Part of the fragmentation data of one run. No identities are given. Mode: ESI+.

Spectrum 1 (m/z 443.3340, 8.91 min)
Mass	rel_int
151.0975	5
443.3333	100

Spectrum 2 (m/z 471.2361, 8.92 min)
Mass	rel_int
142.9388	22
351.2779	3
391.2794	4
471.2352	100

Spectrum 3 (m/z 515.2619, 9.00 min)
Mass	rel_int
142.9385	11
395.3100	4
396.3125	2
435.3015	3
513.3504	3
515.2610	100

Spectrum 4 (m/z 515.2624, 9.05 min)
Mass	rel_int
133.0834	9
142.9400	5
177.1081	6
239.1515	7
396.3154	5
435.3038	6
435.3671	7
515.2635	100

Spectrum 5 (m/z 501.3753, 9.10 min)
Mass	rel_int
308.2966	14
499.3630	5
501.3753	100

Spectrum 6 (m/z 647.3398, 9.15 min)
Mass	rel_int
133.0873	3
265.1118	2
527.3911	4
528.3889	3
567.3867	3
614.3907	3
645.4045	2
647.3403	100

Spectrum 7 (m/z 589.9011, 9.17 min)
Mass	rel_int
133.0867	47
144.0773	100
166.0906	33
177.1115	77
188.1015	36
333.1896	55
377.2179	50

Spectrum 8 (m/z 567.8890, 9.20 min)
Mass	rel_int
133.0846	100
144.0754	19
146.0944	18
177.1130	21
178.1121	18
188.1076	25
221.1373	28
333.1935	30
377.2192	19
421.2522	24

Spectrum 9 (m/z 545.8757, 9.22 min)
Mass	rel_int
133.0867	71
134.0925	27
144.0772	75
166.0889	41
177.1142	100
199.0902	47
232.1268	29
289.1656	36
333.1903	65
377.2128	64
463.2479	28
525.2809	28

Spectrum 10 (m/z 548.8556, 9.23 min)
Mass	rel_int
144.0763	6
166.0871	6
178.1181	6
188.1020	6
334.1972	6
421.2434	6
548.8549	100

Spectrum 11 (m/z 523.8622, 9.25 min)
Mass	rel_int
133.0838	86
144.0766	29
166.0895	49
175.0975	30
177.1131	100
210.1172	27
221.1367	33
333.1936	49
377.2140	33
457.3146	32

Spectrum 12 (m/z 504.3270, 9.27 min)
Mass	rel_int
133.0865	7
144.0770	7
166.0895	3
177.1116	7
289.1621	4
333.1880	9
377.2145	5
443.2968	4
501.3838	3
501.8257	3
504.3257	100

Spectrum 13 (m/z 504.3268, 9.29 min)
Mass	rel_int
133.0852	9
144.0756	5
166.0914	7
177.1105	5
289.1646	4
333.1872	5
334.1883	4
377.2143	3
399.2647	4
501.3755	6
504.3261	100

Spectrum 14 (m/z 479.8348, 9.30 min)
Mass	rel_int
102.0660	25
133.0857	70
144.0771	37
166.0899	25
177.1103	100
221.1398	33
289.1569	33
333.1895	28
377.2122	22
419.2252	25

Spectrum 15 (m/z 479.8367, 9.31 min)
Mass	rel_int
133.0862	70
144.0767	91
166.0885	49
177.1122	100
221.1404	30
289.1675	27
333.1893	60
377.2187	67
421.2485	35

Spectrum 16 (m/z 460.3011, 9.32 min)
Mass	rel_int
133.0856	9
144.0766	5
177.1127	5
419.2289	6
437.2419	6
460.3006	100

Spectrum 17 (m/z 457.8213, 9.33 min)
Mass	rel_int
131.0687	53
133.0876	100
144.0753	76
375.1934	39
377.2175	43
437.2375	54

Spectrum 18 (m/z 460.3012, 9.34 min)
Mass	rel_int
133.0851	5
144.0764	4
166.0885	5
177.1139	4
334.1880	4
375.1968	4
377.2174	5
437.2345	8
457.3106	4
457.7885	9
460.3005	100

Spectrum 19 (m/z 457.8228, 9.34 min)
Mass	rel_int
133.0862	48
144.0761	70
166.0898	52
177.1128	100
289.1674	26
333.1904	50
377.2141	30
437.2379	25

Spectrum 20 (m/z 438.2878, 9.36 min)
Mass	rel_int
435.7860	12
438.2881	100

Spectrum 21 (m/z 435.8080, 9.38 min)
Mass	rel_int
133.0858	66
177.1066	100

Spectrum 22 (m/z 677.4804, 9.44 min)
Mass	rel_int
677.4810	100

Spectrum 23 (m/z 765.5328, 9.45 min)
Mass	rel_int
765.5323	100

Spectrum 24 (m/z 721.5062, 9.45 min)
Mass	rel_int
133.0887	1
721.5057	100

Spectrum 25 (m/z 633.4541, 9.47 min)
Mass	rel_int
283.2668	1
633.4538	100

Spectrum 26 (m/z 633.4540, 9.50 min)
Mass	rel_int
633.4534	100

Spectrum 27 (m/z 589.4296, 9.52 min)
Mass	rel_int
411.3618	1
589.4286	100

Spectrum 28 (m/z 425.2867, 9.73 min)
Mass	rel_int
425.2866	100

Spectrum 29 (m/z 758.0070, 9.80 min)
Mass	rel_int
133.0877	100
144.0771	74
166.0903	31
177.1112	73
178.1150	25
188.1024	53
210.1114	38
221.1380	43
232.1248	28
333.1897	36
344.2547	24
377.2150	71

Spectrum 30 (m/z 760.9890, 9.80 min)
Mass	rel_int
133.0846	6
144.0764	15
166.0859	12
177.1129	5
188.1003	8
333.1890	6
377.2145	5
760.9867	100

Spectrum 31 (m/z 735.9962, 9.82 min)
Mass	rel_int
117.0926	28
133.0864	85
144.0755	46
166.0887	81
177.1125	100
188.1031	27
210.1144	38
221.1398	32
287.1455	16
289.1582	17
333.1892	22
344.2531	25
377.2161	38
421.2433	20
443.2985	24
457.3138	16
471.3232	17
734.4392	16

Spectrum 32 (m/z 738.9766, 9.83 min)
Mass	rel_int
133.0850	8
144.0767	8
166.0907	6
177.1126	6
188.1006	3
210.1198	2
322.7367	4
333.1882	3
375.1982	4
377.2148	5
421.2443	3
735.5099	5
735.9684	3
736.5222	7
738.9759	100

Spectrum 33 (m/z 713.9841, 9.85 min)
Mass	rel_int
102.0679	33
133.0857	97
144.0766	78
166.0893	100
177.1119	99
188.1024	24
210.1167	20
221.1367	44
232.1292	26
265.1638	18
311.2947	25
333.1903	40
375.1986	18
377.2163	44
419.2287	29
421.2472	19
455.3334	14
639.3698	19
701.3950	18

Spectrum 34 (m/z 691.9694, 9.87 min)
Mass	rel_int
124.0843	18
133.0856	87
144.0772	100
157.0811	14
159.1012	19
166.0909	48
177.1119	56
178.1160	14
188.1018	33
199.0891	13
210.1142	12
221.1369	29
232.1269	16
254.1438	15
289.1599	17
300.2259	12
333.1895	22
375.1983	13
377.2127	36
413.2854	15
421.2339	38
657.3747	17

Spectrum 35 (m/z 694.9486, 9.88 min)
Mass	rel_int
133.0849	4
144.0761	9
166.0904	6
177.1125	4
178.1139	3
188.1032	4
221.1407	3
276.1519	2
289.1624	2
333.1875	3
377.2132	4
485.3416	3
487.3196	2
499.3602	2
501.3370	2
507.2765	2
569.3027	2
691.4962	20
692.5007	30
694.9484	100

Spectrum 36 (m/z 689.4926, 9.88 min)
Mass	rel_int
117.0902	12
124.0787	15
131.0675	12
133.0864	100
134.0888	18
144.0766	40
155.1801	11
159.0999	11
166.0888	62
177.1134	84
178.1176	10
188.1019	28
210.1161	24
221.1388	50
232.1318	13
289.1602	12
311.2954	14
333.1860	20
377.2178	27
419.2303	11
421.2408	25
460.2823	21

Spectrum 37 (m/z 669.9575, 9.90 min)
Mass	rel_int
133.0867	100
134.0897	20
144.0769	68
155.1010	15
166.0888	59
177.1109	94
178.1142	24
188.1038	24
221.1382	34
225.2606	18
289.1627	15
311.2945	22
331.1745	19
333.1867	49
375.2007	27
377.2158	56
378.2169	17
421.2361	27
455.3363	15
463.2609	16
613.3391	23
657.3639	16

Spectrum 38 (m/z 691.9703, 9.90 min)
Mass	rel_int
133.0858	100
144.0769	31
166.0893	29
177.1117	53
188.1022	34
210.1176	15
221.1384	24
289.1633	18
331.1654	14
333.1865	35
377.2124	30
421.2438	12

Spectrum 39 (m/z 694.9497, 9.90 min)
Mass	rel_int
133.0852	14
144.0744	11
166.0896	9
177.1132	5
188.1028	8
210.1164	6
221.1513	5
232.1317	7
333.1899	6
377.2115	8
650.9301	5
691.4932	47
692.5027	46
694.9483	100

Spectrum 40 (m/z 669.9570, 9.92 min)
Mass	rel_int
97.0997	12
131.0720	15
133.0871	100
134.0930	12
144.0763	65
146.0939	12
161.1169	14
166.0903	24
177.1119	94
178.1140	13
188.1003	35
221.1372	31
289.1583	12
333.1912	44
377.2133	33
378.2230	11
419.2256	13
421.2423	27
455.3300	15
465.2628	13
499.3531	12

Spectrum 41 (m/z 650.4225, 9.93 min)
Mass	rel_int
133.0861	7
144.0770	5
166.0904	3
177.1121	5
178.1145	2
188.1046	3
221.1406	2
232.1297	1
333.1878	2
334.1886	1
377.2131	5
413.2812	1
419.2289	2
421.2426	2
647.4713	47
648.4732	38
650.4218	100

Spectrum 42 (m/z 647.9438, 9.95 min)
Mass	rel_int
97.1036	21
133.0865	98
134.0894	30
144.0771	44
166.0891	87
177.1124	100
188.1011	30
199.0941	19
210.1196	14
221.1400	42
289.1650	21
333.1873	36
375.2059	18
377.2155	30
399.2744	15
415.2661	14
419.2315	17
421.2420	30
427.3038	16
463.2477	14
471.3330	25
501.3443	15

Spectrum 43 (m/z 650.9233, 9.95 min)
Mass	rel_int
133.0880	4
144.0785	5
166.0882	3
177.1131	6
188.1049	3
210.1151	2
221.1367	2
225.2613	2
333.1835	3
377.2196	3
421.2418	2
485.3485	2
647.4694	32
648.4747	32
650.9236	100

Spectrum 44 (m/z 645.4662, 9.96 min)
Mass	rel_int
102.0679	10
133.0853	100
134.0905	22
144.0779	14
155.1010	12
161.1181	9
166.0903	27
177.1111	65
178.1131	20
188.1039	10
210.1197	16
221.1382	18
239.1538	10
265.1612	12
311.2834	10
377.2174	14
415.2515	12
421.2459	25
463.2690	11
507.2764	10
625.4879	16
626.4871	16

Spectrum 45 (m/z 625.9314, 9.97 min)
Mass	rel_int
102.0655	10
117.0915	12
133.0850	100
134.0894	18
144.0764	70
166.0898	29
177.1130	79
188.1014	35
210.1149	22
221.1373	29
265.1656	12
311.2939	13
333.1887	38
377.2176	32
419.2305	12
421.2381	23
443.2938	11
501.3412	12
529.3721	10
551.3116	10
567.3020	10
613.3512	13

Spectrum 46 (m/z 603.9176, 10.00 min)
Mass	rel_int
133.0860	100
144.0767	54
166.0892	42
177.1116	61
178.1161	10
188.1029	19
210.1160	17
221.1406	30
265.1646	17
333.1880	39
375.1928	10
377.2162	47
378.2162	10
399.2710	10
419.2255	17
421.2401	21
455.3298	17
457.3148	11
479.2373	12
569.3107	10

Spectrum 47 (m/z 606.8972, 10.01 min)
Mass	rel_int
133.0872	7
134.0880	2
144.0777	8
166.0873	3
177.1115	9
178.1177	2
188.1010	3
221.1385	3
289.1617	2
333.1940	3
377.2135	5
419.2256	3
421.2368	2
441.3280	3
442.3225	2
501.3418	2
603.4443	57
604.4473	84
606.8965	100

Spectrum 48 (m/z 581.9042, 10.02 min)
Mass	rel_int
117.0887	16
131.0697	20
133.0862	100
144.0770	52
155.0976	16
166.0874	49
177.1125	84
188.1008	32
210.1184	21
283.2635	32
331.1667	18
333.1884	32
377.2145	45
421.2414	16
441.3138	16
463.2497	15
471.3208	12
485.3451	12
499.3573	15
529.3726	12
567.2985	12
569.3108	14

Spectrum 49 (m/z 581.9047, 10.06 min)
Mass	rel_int
133.0849	100
144.0773	67
155.0978	12
166.0906	23
177.1127	69
221.1370	16
232.1267	16
265.1645	13
283.2617	53
289.1561	15
311.2933	11
333.1912	30
334.1906	11
375.1950	21
377.2131	44
378.2128	12
413.2769	16
419.2202	21
421.2423	23
427.3044	14
455.3430	12
485.3343	12

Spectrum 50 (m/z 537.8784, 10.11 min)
Mass	rel_int
111.1185	16
133.0854	100
134.0865	20
144.0764	63
166.0895	47
177.1131	96
188.1014	25
221.1377	20
265.1636	20
289.1653	16
331.1774	17
333.1862	40
375.1985	16
376.2009	15
377.2132	56
378.2156	17
421.2462	28
457.3095	15
471.3268	23
515.3594	16
525.2902	19
526.2871	16

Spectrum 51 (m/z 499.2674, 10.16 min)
Mass	rel_int
142.9397	13
161.0428	2
419.3110	4
496.3291	10
496.8307	20
497.3487	7
499.2670	100

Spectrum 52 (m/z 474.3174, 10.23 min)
Mass	rel_int
144.0728	11
177.1079	7
397.3339	7
471.3665	100
472.3680	59
474.3167	60

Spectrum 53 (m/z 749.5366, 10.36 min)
Mass	rel_int
749.5378	100

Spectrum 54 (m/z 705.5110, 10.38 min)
Mass	rel_int
705.4100	1
705.5122	100

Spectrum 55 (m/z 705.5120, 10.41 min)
Mass	rel_int
704.4476	2
705.5100	100

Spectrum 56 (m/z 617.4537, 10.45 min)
Mass	rel_int
177.1149	1
617.4596	100

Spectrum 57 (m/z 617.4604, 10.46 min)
Mass	rel_int
617.4606	100

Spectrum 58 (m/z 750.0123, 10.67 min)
Mass	rel_int
117.0907	18
133.0870	100
144.0748	93
146.0946	21
166.0879	58
177.1120	57
188.1026	26
221.1381	32
333.1858	26
377.2155	28
422.2440	20
750.0143	32

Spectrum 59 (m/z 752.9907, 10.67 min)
Mass	rel_int
122.0635	4
133.0849	6
144.0773	12
166.0906	4
177.1123	10
188.1013	6
221.1450	6
254.1449	4
333.1895	5
377.2130	3
481.2689	4
701.3914	4
752.9900	100

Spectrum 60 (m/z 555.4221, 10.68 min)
Mass	rel_int
555.4227	100

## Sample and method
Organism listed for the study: Homo sapiens
Acquired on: maXis
Sample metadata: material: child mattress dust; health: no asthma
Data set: Mattress Dust
Tags: asthma
